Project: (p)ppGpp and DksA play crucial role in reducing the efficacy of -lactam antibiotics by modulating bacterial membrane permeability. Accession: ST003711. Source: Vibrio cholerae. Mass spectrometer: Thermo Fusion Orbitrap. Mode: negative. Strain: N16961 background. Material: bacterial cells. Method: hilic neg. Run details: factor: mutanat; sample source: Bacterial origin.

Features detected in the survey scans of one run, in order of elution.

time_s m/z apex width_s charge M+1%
388 143.0349 5.2e3 14 - -
388 164.9569 5.1e3 23 - -
388 410.8201 5.0e3 25 - -
390 306.8352 4.5e4 27 - -
390 314.9057 3.0e4 28 - -
390 173.0931 2.7e4 9 - -
390 686.1598 1.9e4 11 - -
390 342.5762 1.8e4 7 - -
390 178.0720 1.6e4 9 - -
390 444.7655 1.4e4 21 - -
390 99.0086 1.2e4 51 - -
390 480.7241 9.5e3 19 - -
390 482.7216 8.0e3 11 - -
390 277.1519 7.3e3 7 - -
390 294.1793 6.8e3 44 - -
390 173.1182 6.1e3 44 - -
390 500.7270 5.9e3 32 - -
390 526.7503 5.8e3 19 - -
390 164.0352 4.5e3 28 - -
392 274.1775 5.2e4 11 - -
392 178.9726 3.8e4 18 - -
392 154.9281 2.6e4 30 - -
392 442.7680 2.5e4 21 - -
392 426.7940 1.8e4 19 - -
392 412.8828 1.5e4 35 - -
392 356.0868 1.5e4 7 - -
392 130.9571 1.0e4 14 - -
392 540.7453 8.6e3 30 - -
392 708.1209 8.2e3 9 - -
392 420.7211 7.0e3 20 - -
392 638.6575 6.7e3 9 - -
392 502.7242 6.4e3 27 - -
392 155.0713 6.1e3 48 - -
392 268.8141 6.0e3 23 - -
392 564.7247 5.6e3 12 - -
392 108.0214 5.3e3 39 - -
392 246.8321 5.3e3 18 - -
392 148.0614 4.3e3 32 - -
394 116.9284 2.8e4 43 - -
394 338.9890 2.3e4 18 - -
394 404.8123 2.0e4 30 - -
394 214.1561 1.6e4 11 - -
394 380.7678 1.5e4 28 - -
394 268.8794 1.3e4 27 - -
394 288.1567 1.2e4 7 - -
394 292.8586 9.9e3 35 - -
394 428.7916 8.4e3 34 - -
394 156.9252 8.3e3 32 - -
394 464.7498 8.2e3 18 - -
394 404.7470 6.7e3 23 - -
394 402.7496 6.5e3 25 - -
394 418.7238 6.4e3 30 - -
394 252.9054 6.0e3 27 - -
394 257.2399 5.4e3 44 - -
394 396.9090 5.3e3 25 - -
394 414.8413 4.6e3 12 - -
395 116.9723 5.7e4 11 - -
395 290.8613 2.5e4 32 - -
395 94.9249 1.9e4 28 - -
395 364.7938 1.5e4 25 - -
395 150.0018 1.3e4 245 - -
395 382.7651 1.3e4 37 - -
395 366.7911 1.2e4 27 - -
395 516.7009 9.0e3 14 - -
395 266.8169 8.8e3 25 - -
395 244.8349 8.6e3 19 - -
395 390.8358 8.3e3 27 - -
395 518.6982 7.9e3 27 - -
395 372.8644 6.3e3 25 - -
395 119.9468 5.7e3 23 - -
395 274.8874 5.6e3 21 - -
395 384.7628 5.2e3 21 - -
395 470.8416 5.1e3 16 - -
395 199.0976 4.9e3 43 - -
395 112.0232 4.7e3 41 - -
395 348.8200 4.6e3 11 - -
395 227.1654 4.4e3 28 - -
397 92.9278 2.8e4 30 - -
397 388.8384 1.8e4 30 - -
397 344.7912 1.2e4 34 - -
397 109.0406 1.1e4 55 - -
397 284.7881 9.2e3 27 - -
397 276.9499 9.1e3 32 - -
397 241.1811 8.4e3 53 - -
397 102.9566 7.7e3 25 - -
397 215.0099 7.7e3 48 - -
397 155.0654 6.4e3 28 - -
397 560.7479 5.8e3 21 - -
397 540.6799 5.7e3 9 - -
397 110.8999 5.1e3 28 - -
397 203.0230 4.8e3 11 - -
397 171.0774 4.4e3 11 - -
399 110.8988 5.0e4 30 - -
399 258.0386 2.3e4 12 - -
399 406.8098 1.3e4 30 - -
399 504.7869 8.5e3 28 - -
399 488.8131 7.2e3 21 - -
399 478.7450 7.1e3 27 - -
399 112.8959 7.1e3 30 - -
399 358.7207 6.1e3 12 - -
399 456.6978 5.9e3 23 - -
399 440.7238 5.9e3 21 - -
399 316.8640 5.8e3 46 - -
399 387.2754 5.2e3 48 - -
399 192.9586 4.7e3 19 - -
399 130.0589 4.5e3 9 - -
401 146.0457 4.9e4 14 - -
401 118.9694 2.5e4 27 - -
401 282.7908 1.2e4 30 - -
401 391.0212 9.8e3 41 - -
401 366.8564 9.6e3 32 - -
401 524.7722 8.3e3 32 - -
401 124.0402 8.1e3 50 - -
401 312.1723 5.9e3 41 - -
401 143.9913 5.7e3 23 - -
401 158.9116 4.9e3 46 - -
402 563.1832 3.1e4 7 1 19
402 702.0869 2.6e4 7 - -
402 503.1622 2.6e4 7 - -
402 143.9155 1.2e4 28 - -
402 539.1390 1.0e4 7 - -
402 112.9991 9.1e3 55 - -
402 274.1411 8.4e3 7 - -
402 378.2280 7.7e3 28 - -
402 462.7711 7.2e3 23 - -
402 218.0065 5.8e3 30 - -
402 123.0562 5.2e3 34 - -
402 622.7494 4.5e3 21 - -
404 764.0874 2.2e4 7 - -
404 740.0428 2.0e4 7 - -
404 650.1363 1.6e4 7 - -
404 726.1314 1.6e4 7 - -
404 106.0409 1.1e4 37 - -
404 180.8400 9.2e3 50 - -
404 205.1598 6.8e3 48 - -
404 838.0200 6.6e3 7 - -
404 183.1027 6.3e3 41 - -
404 167.9833 6.3e3 25 - -
404 151.0611 6.0e3 44 - -
404 167.0713 5.0e3 41 - -
404 452.8367 4.8e3 12 - -
406 345.1782 8.2e3 12 - -
406 248.8115 7.7e3 21 - -
406 185.1547 6.3e3 50 - -
406 80.9166 6.1e3 28 - -
406 164.0211 5.8e3 34 - -
406 344.8487 5.7e3 18 - -
406 291.0275 5.5e3 30 - -
406 267.1968 5.1e3 32 - -
406 568.8186 4.8e3 16 - -
406 608.8374 4.8e3 21 - -
406 562.7456 4.5e3 21 - -
408 281.0910 1.9e4 12 - -
408 167.8775 1.7e4 51 - -
408 169.8771 1.4e4 37 - -
408 217.1194 1.1e4 7 - -
408 486.8155 1.1e4 25 - -
408 502.7896 1.1e4 28 - -
408 510.8599 9.3e3 32 - -
408 584.7927 8.1e3 23 - -
408 256.8820 7.1e3 12 - -
408 172.9578 6.9e3 25 - -
408 225.1861 6.2e3 44 - -
408 352.9971 5.1e3 21 - -
408 162.9398 4.9e3 21 - -
408 171.8742 4.5e3 35 - -
409 273.0319 1.5e4 9 - -
409 174.9924 1.5e4 46 - -
409 159.9652 1.1e4 44 - -
409 135.9208 1.0e4 27 - -
409 87.0450 8.2e3 51 - -
409 96.0089 7.9e3 46 - -
409 480.7425 6.7e3 25 - -
409 464.7684 6.7e3 21 - -
409 390.2946 6.1e3 48 - -
409 526.7689 5.7e3 23 - -
409 246.8716 5.6e3 18 - -
409 576.7219 5.6e3 14 - -
409 586.7905 5.5e3 21 - -
409 153.0304 5.2e3 39 - -
409 93.0092 5.1e3 28 - -
409 78.9187 4.7e3 27 - -
409 99.9256 4.6e3 21 - -
409 346.9283 4.6e3 25 - -
409 124.0034 4.5e3 7 - -
409 140.0351 4.5e3 21 - -
411 115.0399 3.8e4 26 - -
411 231.1351 2.1e4 7 - -
411 236.9186 1.5e4 21 - -
411 176.8433 1.2e4 50 - -
411 328.8173 9.2e3 28 - -
411 368.8931 7.4e3 16 - -
411 279.2332 6.9e3 35 - -
411 330.8146 6.3e3 25 - -
411 213.1860 6.2e3 41 - -
411 270.2158 6.0e3 48 - -
411 169.0869 4.9e3 28 - -
411 271.2281 4.8e3 30 - -
411 156.0012 4.5e3 32 - -
413 254.8848 1.8e4 23 - -
413 215.1402 1.5e4 7 - -
413 246.8143 9.8e3 27 - -
413 230.8403 8.6e3 16 - -
413 310.8513 7.1e3 21 - -
413 408.8285 6.7e3 16 - -
413 127.0763 6.5e3 50 - -
413 262.8456 6.2e3 25 - -
413 354.8594 6.0e3 27 - -
413 136.0402 6.0e3 32 - -
413 151.0400 5.5e3 53 - -
413 270.9162 5.5e3 23 - -
413 336.8879 5.0e3 23 - -
413 262.9554 4.9e3 11 - -
413 157.0520 4.4e3 12 - -
413 158.0902 4.4e3 25 - -
415 725.2363 3.8e4 7 - -
415 272.8562 1.8e4 19 - -
415 227.0440 1.8e4 9 - -
415 178.8429 1.7e4 28 - -
415 326.8252 1.4e4 12 - -
415 134.9255 1.1e4 12 - -
415 228.8481 1.1e4 20 - -
415 91.0300 1.1e4 225 - -
415 346.7887 9.6e3 28 - -
415 334.8957 9.0e3 16 - -
415 248.9734 8.8e3 62 - -
415 135.0311 8.1e3 23 - -
415 92.0252 7.9e3 43 - -
415 118.0409 7.1e3 48 - -
415 542.7430 7.0e3 28 - -
415 328.8227 6.4e3 14 - -
415 318.8645 6.3e3 14 - -
415 94.9804 6.1e3 25 - -
415 325.0212 5.7e3 7 - -
415 171.0774 5.6e3 7 - -
415 602.7639 5.4e3 18 - -
415 272.8381 4.9e3 23 - -
415 99.0450 4.7e3 9 - -
415 202.0263 4.3e3 19 - -
417 270.8588 3.8e4 19 - -
417 160.9492 2.6e4 9 - -
417 334.8384 2.4e4 9 - -
417 432.8154 1.7e4 11 - -
417 370.8334 1.4e4 16 - -
417 530.7927 1.2e4 7 - -
417 370.8149 1.1e4 9 - -
417 424.8023 9.0e3 9 - -
417 178.8405 8.4e3 46 - -
417 160.9113 6.5e3 32 - -
417 354.8202 6.4e3 7 - -
417 396.8387 5.6e3 9 - -
417 136.8630 4.6e3 7 - -
418 114.9802 4.8e4 12 - -
418 350.8696 4.5e4 9 - -
418 394.8595 3.4e4 9 - -
418 296.8824 3.0e4 11 - -
418 236.8613 2.1e4 9 - -
418 116.9594 1.4e4 9 - -
418 526.8339 1.3e4 11 - -
418 254.8907 1.2e4 11 - -
418 468.8102 1.2e4 11 - -
418 352.8679 1.2e4 9 - -
418 396.8576 1.0e4 9 - -
418 726.7463 9.3e3 7 - -
418 298.8806 7.7e3 7 - -
418 238.8770 4.9e3 7 - -
418 630.7679 4.6e3 7 - -
420 280.8876 4.9e4 11 - -
420 378.8646 4.7e4 7 - -
420 286.8901 3.1e4 9 - -
420 384.8671 3.0e4 9 - -
420 448.8468 2.5e4 9 - -
420 492.8370 2.3e4 9 - -
420 590.8136 2.2e4 7 - -
420 156.9651 2.1e4 9 - -
420 576.8168 2.0e4 7 - -
420 546.8239 2.0e4 9 - -
420 564.7898 1.7e4 11 - -
420 224.1657 1.6e4 27 - -
420 644.8010 1.6e4 7 - -
420 484.8417 1.5e4 7 - -
420 566.7875 1.4e4 9 - -
420 662.7672 1.4e4 9 - -
420 478.8396 1.3e4 7 - -
420 282.8857 1.1e4 7 - -
420 664.7646 1.0e4 7 - -
420 144.9544 9.9e3 7 - -
420 336.8541 7.3e3 7 - -
420 100.9645 7.1e3 7 - -
420 120.9277 6.8e3 34 - -
422 328.9007 5.2e4 7 - -
422 688.8095 4.9e4 5 - -
422 590.8327 4.8e4 7 - -
422 604.8658 4.5e4 5 - -
422 492.8555 4.4e4 7 - -
422 574.8188 4.2e4 7 - -
422 476.8417 4.1e4 7 - -
422 452.9015 3.8e4 5 - -
422 157.5156 3.7e4 7 - -
422 156.4685 3.7e4 7 - -
422 646.8765 3.6e4 7 - -
422 396.8941 3.1e4 7 - -
422 118.9306 2.9e4 11 - -
422 139.9755 2.8e4 9 - -
422 242.9504 2.6e4 7 - -
422 330.8982 2.6e4 5 - -
422 356.9413 2.3e4 7 - -
422 688.7907 2.2e4 7 - -
422 482.8442 2.1e4 7 - -
422 674.7940 2.0e4 7 - -
422 298.9170 2.0e4 7 - -
422 426.8776 1.9e4 7 - -
422 606.8640 1.9e4 5 - -
422 386.8646 1.7e4 7 - -
422 288.8875 1.6e4 9 - -
422 230.9236 1.4e4 7 - -
422 380.8626 1.3e4 7 - -
422 187.0015 1.3e4 7 - -
422 212.9574 1.2e4 7 - -
422 690.7887 1.1e4 7 - -
422 624.8109 9.5e3 14 - -
422 560.8029 8.1e3 7 - -
422 256.9472 7.7e3 7 - -
424 156.9665 5.2e4 7 - -
424 572.8606 4.5e4 5 - -
424 157.0090 4.0e4 9 - -
424 156.4704 1.2e4 7 - -
425 119.0168 5.7e4 11 - -
425 280.9449 5.3e4 5 - -
427 178.9726 5.2e4 16 - -
427 494.9489 4.4e4 5 - -
427 238.9682 1.9e4 14 - -
429 102.9566 3.8e4 20 - -
429 141.0527 1.6e4 9 - -
429 104.9537 1.5e4 12 - -
431 282.9579 4.4e4 20 - -
431 348.9663 3.9e4 12 - -
431 260.9760 3.1e4 23 - -
431 266.9631 2.9e4 25 - -
431 430.9690 2.3e4 32 - -
431 600.9707 2.2e4 20 - -
431 910.9948 1.9e4 7 - -
432 364.9610 3.2e4 32 - -
432 359.9982 2.5e4 20 - -
432 84.9905 2.4e4 46 - -
432 398.9877 1.5e4 11 - -
434 579.9664 3.9e4 12 - -
434 682.9737 2.5e4 18 - -
434 171.0275 2.3e4 23 - -
434 140.0090 2.1e4 16 - -
434 141.0683 2.1e4 34 - -
434 127.0187 1.9e4 20 - -
436 620.9679 5.5e4 14 - -
436 721.9595 5.5e4 9 - -
436 140.9186 5.4e4 9 - -
436 661.9698 4.8e4 21 - -
436 577.0098 4.6e4 29 - -
436 796.9575 4.0e4 29 - -
436 141.0871 3.8e4 18 - -
436 534.4941 3.5e4 25 - -
436 632.9523 3.4e4 18 - -
436 884.9570 3.3e4 23 - -
436 550.9493 3.0e4 12 - -
436 804.4644 2.8e4 11 - -
436 802.9538 2.4e4 32 - -
436 966.9601 2.3e4 29 - -
436 837.9572 2.2e4 25 - -
436 603.9736 1.9e4 20 - -
436 594.9761 1.9e4 30 - -
436 305.0843 1.8e4 11 - -
436 314.9692 1.6e4 21 - -
436 113.9933 1.5e4 12 - -
438 635.9921 5.5e4 25 - -
438 194.9887 4.8e4 32 - -
438 714.9552 4.2e4 16 - -
438 878.9605 3.9e4 27 - -
438 994.9559 3.3e4 27 - -
438 545.9727 3.3e4 30 - -
438 647.9722 3.1e4 29 - -
438 942.9988 3.0e4 25 - -
438 744.4750 2.8e4 27 - -
438 960.9646 2.5e4 25 - -
438 446.9638 2.4e4 32 - -
438 528.9671 2.4e4 12 - -
438 758.9673 2.2e4 14 - -
438 636.4935 1.8e4 20 - -
440 907.9800 3.9e4 13 - -
440 885.9655 3.9e4 27 - -
440 609.4893 3.0e4 23 - -
440 639.9560 1.8e4 13 - -
440 628.9657 1.5e4 20 - -
440 950.9282 1.3e4 18 - -
441 576.9983 5.3e4 23 - -
441 141.1164 5.1e4 16 - -
441 912.9524 3.4e4 29 - -
441 141.0576 2.8e4 18 - -
441 830.9483 2.7e4 23 - -
441 484.9773 2.6e4 18 - -
441 683.9819 2.3e4 12 - -
441 512.9723 2.3e4 20 - -
